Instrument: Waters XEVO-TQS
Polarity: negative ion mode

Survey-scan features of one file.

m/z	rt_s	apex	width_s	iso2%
191.098	519	2.3e6	42	-
283.414	519	2.0e6	32	-
172.724	522	4.0e6	40	-
173.236	522	3.3e6	13	-
190.842	522	3.1e6	24	-
450.366	522	2.8e6	18	-
190.906	522	2.5e6	24	-
190.970	522	2.4e6	66	-
137.128	522	2.2e6	90	-
136.808	522	2.1e6	71	-
232.903	522	2.0e6	69	-
210.753	522	2.0e6	74	-
116.833	524	4.6e6	13	-
117.025	524	4.3e6	50	-
174.901	524	3.2e6	16	-
264.913	524	3.1e6	16	-
190.586	524	2.4e6	21	-
209.152	524	2.1e6	26	-
191.162	524	2.0e6	26	-
265.105	524	1.9e6	58	-
211.137	524	1.9e6	69	-
96.985	524	1.9e6	24	-
292.889	524	1.7e6	55	-
119.201	527	1.9e6	90	-
196.540	527	1.9e6	53	-
172.788	530	5.5e6	71	-
116.512	530	2.3e6	103	-
172.404	530	2.1e6	37	-
251.149	530	1.7e6	16	-
118.945	532	2.4e6	45	-
154.670	532	2.4e6	61	-
154.862	532	2.2e6	132	-
286.615	532	1.7e6	29	-
155.246	532	1.7e6	24	-
194.940	535	7.3e6	18	-
95.064	535	6.1e6	126	-
195.004	535	5.6e6	13	-
94.808	535	5.0e6	95	-
194.619	535	4.6e6	53	-
194.555	535	4.4e6	26	-
173.108	535	4.3e6	40	-
208.832	535	3.0e6	69	-
209.088	535	2.5e6	34	-
173.300	535	2.3e6	24	-
233.096	535	2.3e6	34	-
208.704	535	2.1e6	29	-
209.024	535	2.0e6	47	-
140.585	535	2.0e6	55	-
194.684	538	5.8e6	37	-
286.935	538	1.9e6	47	-
172.916	540	4.1e6	92	-
172.980	540	3.5e6	103	-
194.427	540	3.2e6	29	-
194.491	540	3.2e6	47	-
195.196	540	2.9e6	74	-
196.988	540	2.5e6	69	-
272.595	540	1.9e6	21	-
154.926	543	2.5e6	63	-
233.031	543	2.4e6	84	-
232.711	543	2.3e6	37	-
272.531	543	2.2e6	21	-
172.468	543	2.0e6	92	-
286.743	543	2.0e6	40	-
208.576	543	1.8e6	79	-
94.744	545	6.5e6	100	-
194.812	545	5.0e6	74	-
232.967	545	2.7e6	18	-
155.054	545	2.3e6	63	-
196.732	545	2.1e6	53	-
292.953	545	2.1e6	26	-
292.761	545	2.1e6	37	-
233.160	545	1.8e6	129	-
172.852	548	5.9e6	11	-
94.680	548	5.1e6	103	-
118.881	548	2.6e6	11	-
116.576	548	2.1e6	92	-
286.487	548	2.1e6	13	-
232.583	548	1.7e6	42	-
194.876	551	5.1e6	84	-
195.132	551	3.5e6	82	-
196.924	551	3.4e6	16	-
116.769	551	3.4e6	61	-
116.640	551	3.1e6	53	-
197.052	551	2.7e6	61	-
293.209	551	1.9e6	69	-
116.961	553	4.0e6	16	-
116.897	553	3.9e6	26	-
94.936	556	7.0e6	79	-
95.000	556	6.6e6	97	-
194.748	556	4.5e6	61	-
172.660	556	4.4e6	90	-
95.320	556	3.0e6	29	-
208.960	559	3.6e6	37	-
173.108	561	4.3e6	18	-
118.753	561	2.3e6	40	-
154.606	561	2.1e6	132	-
180.343	561	1.7e6	24	-
94.552	564	4.1e6	42	-
94.488	564	3.1e6	47	-
293.017	564	1.8e6	37	-
95.128	567	6.0e6	97	-
118.817	567	2.2e6	21	-
293.081	572	2.7e6	13	-
324.705	574	1.8e6	18	-
94.872	577	5.1e6	45	-
76.625	577	1.8e6	42	-
119.073	580	2.3e6	134	-
264.913	582	3.9e6	13	-
76.753	582	2.1e6	63	-
76.689	585	2.4e6	24	-
77.137	585	2.2e6	18	-
119.265	585	2.1e6	18	-
265.297	588	2.1e6	29	-
632.028	588	1.7e6	13	-
94.616	590	4.2e6	103	-
92.823	590	2.0e6	76	-
498.311	590	1.9e6	45	-
95.256	593	5.2e6	29	-
77.073	593	1.9e6	63	-
136.040	596	1.7e6	13	-
197.116	596	1.7e6	18	-
255.822	598	2.7e6	161	-
265.361	601	2.1e6	26	-
264.721	601	1.9e6	105	-
255.950	603	2.9e6	18	-
283.734	606	2.8e6	24	-
77.009	606	2.5e6	11	-
151.789	606	1.9e6	32	-
77.201	606	1.8e6	76	-
292.953	606	1.8e6	42	-
255.502	609	6.5e6	298	-
196.988	609	2.6e6	24	-
135.847	609	2.1e6	40	-
265.105	611	2.5e6	69	-
119.137	611	2.4e6	55	-
576.148	611	1.8e6	16	-
152.045	614	2.1e6	45	-
325.281	614	1.8e6	32	-
249.100	614	1.7e6	18	-
293.145	617	1.9e6	32	-
93.080	617	1.8e6	66	-
293.209	619	2.1e6	58	-
151.725	619	1.7e6	29	-
256.398	622	2.2e6	58	-
256.334	622	2.2e6	40	-
283.798	622	2.0e6	24	-
266.833	622	1.9e6	45	-
135.719	625	2.3e6	16	-
133.991	627	1.8e6	63	-
477.699	630	3.1e6	63	-
264.657	630	3.0e6	11	-
118.625	630	2.4e6	50	-
264.785	630	2.3e6	18	-
135.783	630	2.0e6	40	-
499.079	630	1.9e6	32	-
479.363	635	1.8e6	71	-
451.902	638	1.9e6	16	-
451.710	638	1.8e6	82	-
265.233	638	1.8e6	158	-
282.710	640	6.0e6	148	-
451.198	640	3.5e6	61	-
451.518	640	2.8e6	18	-
479.171	640	2.7e6	18	-
241.162	640	1.8e6	37	-
154.798	640	1.7e6	21	-
451.134	643	4.9e6	34	-
256.014	643	4.0e6	32	-
450.942	643	3.2e6	124	-
269.074	643	1.9e6	34	-
478.403	646	4.8e6	87	-
478.723	646	3.9e6	21	-
152.301	646	2.6e6	18	-
264.849	646	2.1e6	74	-
283.862	646	1.9e6	111	-
451.582	648	3.6e6	13	-
267.346	648	2.5e6	24	-
266.769	648	2.2e6	50	-
269.138	648	2.0e6	47	-
284.182	651	3.0e6	32	-
264.913	651	2.8e6	21	-
137.064	651	2.0e6	37	-
366.827	651	1.8e6	32	-
479.043	654	3.4e6	18	-
227.206	654	2.3e6	26	-
116.897	654	2.3e6	18	-
266.833	654	2.3e6	34	-
135.911	654	2.1e6	53	-
451.774	654	1.8e6	24	-
136.040	654	1.8e6	76	-
255.566	656	5.2e6	76	-
478.467	656	4.5e6	82	-
283.606	656	3.9e6	61	-
292.633	656	1.9e6	74	-
265.169	659	3.2e6	29	-
264.977	659	2.6e6	103	-
479.299	659	2.0e6	121	-
268.754	659	1.9e6	97	-
267.282	661	2.5e6	79	-
283.926	661	1.9e6	40	-
498.247	661	1.8e6	71	-
284.054	664	2.0e6	311	-
116.704	664	1.8e6	47	-
254.606	667	4.2e6	53	-
116.769	667	2.2e6	55	-
116.961	667	2.1e6	40	-
116.833	667	1.8e6	42	-
479.491	669	1.7e6	119	-
478.595	675	3.2e6	87	-
146.859	675	2.3e6	34	-
267.218	675	1.8e6	29	-
134.183	675	1.8e6	32	-
151.853	677	2.1e6	111	-
256.462	677	2.0e6	153	-
266.705	677	2.0e6	103	-
451.262	680	3.3e6	76	-
449.597	680	3.2e6	26	-
422.136	680	2.2e6	18	-
477.635	680	2.1e6	37	-
498.759	680	2.1e6	24	-
284.374	685	2.4e6	29	-
451.070	688	4.2e6	32	-
498.311	688	2.8e6	13	-
151.981	688	2.2e6	87	-
266.577	690	2.1e6	29	-
498.503	693	3.4e6	29	-
283.798	693	1.7e6	26	-
451.390	696	3.0e6	71	-
136.104	696	2.1e6	18	-
479.235	696	1.8e6	71	-
451.646	698	1.9e6	97	-
94.616	698	1.7e6	18	-
451.966	701	1.7e6	76	-
450.878	704	3.7e6	87	-
136.872	704	2.4e6	47	-
478.915	704	2.0e6	108	-
92.695	704	1.8e6	124	-
93.016	704	1.7e6	69	-
266.641	706	1.9e6	42	-
118.945	706	1.8e6	92	-
216.386	709	2.4e6	29	-
135.975	709	2.3e6	47	-
265.041	709	1.8e6	76	-
477.891	711	4.6e6	71	-
265.169	711	1.7e6	50	-
255.758	714	2.3e6	13	-
267.089	714	2.2e6	16	-
61.451	714	2.2e6	105	-
282.582	714	2.0e6	97	-
256.526	717	2.0e6	69	-
498.951	719	2.5e6	29	-
135.015	719	2.4e6	18	-
140.457	719	2.2e6	13	-
479.619	722	2.1e6	37	-
201.022	722	1.9e6	97	-
136.936	725	2.0e6	26	-
201.214	725	1.9e6	13	-
137.256	725	1.7e6	40	-
88.790	727	2.6e6	24	-
478.979	730	3.3e6	13	-
114.592	730	2.3e6	55	-
157.103	730	1.9e6	47	-
478.851	730	1.8e6	40	-
200.765	733	2.2e6	34	-
499.143	738	1.9e6	21	-
88.918	738	1.9e6	40	-
123.811	740	2.2e6	18	-
151.789	740	1.9e6	119	-
170.804	740	1.7e6	42	-
156.847	743	1.8e6	132	-
92.823	746	2.1e6	37	-
241.354	746	2.0e6	34	-
179.703	748	4.4e6	55	-
284.310	748	2.7e6	18	-
200.829	748	2.2e6	53	-
479.427	748	1.9e6	58	-
216.386	751	2.6e6	61	-
266.961	751	2.1e6	26	-
216.835	754	1.1e7	87	-
216.771	754	1.0e7	150	-
119.073	754	2.0e6	18	-
217.475	754	2.0e6	42	-
152.301	754	1.7e6	29	-
216.963	756	1.0e7	129	-
216.450	756	5.3e6	76	-
135.911	756	2.4e6	53	-
266.705	756	1.8e6	26	-
284.438	759	2.4e6	21	-
201.150	759	2.1e6	37	-
200.958	759	1.9e6	21	-
283.670	762	3.1e6	13	-
146.923	762	2.3e6	50	-
158.703	762	2.1e6	29	-
217.155	764	1.1e7	111	-
216.514	764	6.6e6	50	-
217.283	764	6.3e6	140	-
217.347	764	6.3e6	50	-
180.407	764	3.5e6	26	-
284.374	764	2.2e6	45	-
216.642	767	1.1e7	53	-
325.217	767	1.8e6	18	-
217.795	767	1.8e6	63	-
498.439	772	2.3e6	47	-
201.086	775	2.1e6	50	-
172.788	775	1.9e6	63	-
264.721	775	1.8e6	47	-
137.000	777	1.9e6	90	-
479.299	780	2.3e6	32	-
284.246	780	2.2e6	32	-
298.970	780	2.2e6	24	-
264.913	780	2.1e6	61	-
200.958	780	2.1e6	58	-
269.010	780	1.8e6	105	-
268.946	783	1.9e6	79	-
136.808	783	1.8e6	34	-
248.972	783	1.7e6	79	-
283.606	785	4.5e6	29	-
172.660	785	2.6e6	90	-
170.996	785	2.1e6	69	-
117.089	785	1.9e6	58	-
134.951	785	1.8e6	42	-
179.575	788	3.7e6	34	-
478.787	788	2.2e6	16	-
146.667	788	2.1e6	121	-
89.110	788	1.8e6	50	-
449.661	791	4.7e6	24	-
146.859	791	1.9e6	37	-
89.046	791	1.8e6	111	-
146.923	793	2.8e6	26	-
136.104	793	1.7e6	50	-
146.603	793	1.7e6	63	-
137.064	793	1.7e6	113	-
266.833	796	2.9e6	18	-
264.849	796	2.1e6	79	-
168.627	798	2.3e6	71	-
170.676	798	2.2e6	16	-
174.901	798	2.2e6	21	-
201.214	798	1.9e6	45	-
88.662	798	1.7e6	32	-
267.025	801	2.3e6	53	-
152.045	801	2.2e6	55	-
114.592	801	2.1e6	63	-
172.084	804	2.7e6	47	-
116.961	804	2.4e6	97	-
479.171	804	2.1e6	26	-
116.769	804	1.9e6	58	-
184.824	804	1.8e6	24	-
173.108	806	2.1e6	21	-
135.847	806	1.9e6	37	-
171.508	806	1.8e6	45	-
93.208	809	2.1e6	71	-
116.897	809	2.0e6	13	-
123.811	809	1.9e6	34	-
168.947	812	2.5e6	61	-
172.916	812	2.3e6	55	-
114.528	812	2.2e6	24	-
136.744	812	2.1e6	95	-
136.168	812	2.0e6	26	-
92.567	812	1.9e6	26	-
115.232	814	2.0e6	21	-
151.469	817	2.9e6	37	-
146.859	817	2.2e6	21	-
266.897	817	2.1e6	26	-
141.353	820	2.1e6	116	-
170.740	820	2.0e6	47	-
147.115	820	1.9e6	26	-
255.630	822	3.8e6	32	-
451.646	822	2.3e6	42	-
256.334	822	2.3e6	24	-
172.212	822	1.9e6	113	-
168.819	822	1.9e6	47	-
172.852	825	3.8e6	11	-
156.719	825	2.4e6	24	-
158.896	827	2.2e6	21	-
267.218	827	1.9e6	66	-
282.582	827	1.8e6	29	-
152.301	830	2.0e6	26	-
93.208	830	1.8e6	29	-
116.640	833	2.2e6	66	-
451.774	833	1.8e6	32	-
172.148	838	2.1e6	21	-
117.153	838	1.9e6	132	-
168.691	838	1.9e6	71	-
269.202	841	2.8e6	34	-
499.079	841	2.6e6	13	-
137.000	848	1.8e6	21	-
241.162	854	2.5e6	21	-
172.596	859	2.8e6	21	-
158.639	862	1.8e6	24	-
168.755	864	3.0e6	29	-
479.043	864	2.3e6	97	-
89.110	867	2.0e6	24	-
296.986	867	1.8e6	24	-
498.631	872	4.0e6	13	-
173.108	875	2.5e6	29	-
269.330	875	2.2e6	16	-
269.074	875	1.9e6	26	-
174.965	875	1.8e6	32	-
172.340	877	1.7e6	18	-
180.343	880	4.3e6	18	-
265.041	888	2.8e6	13	-
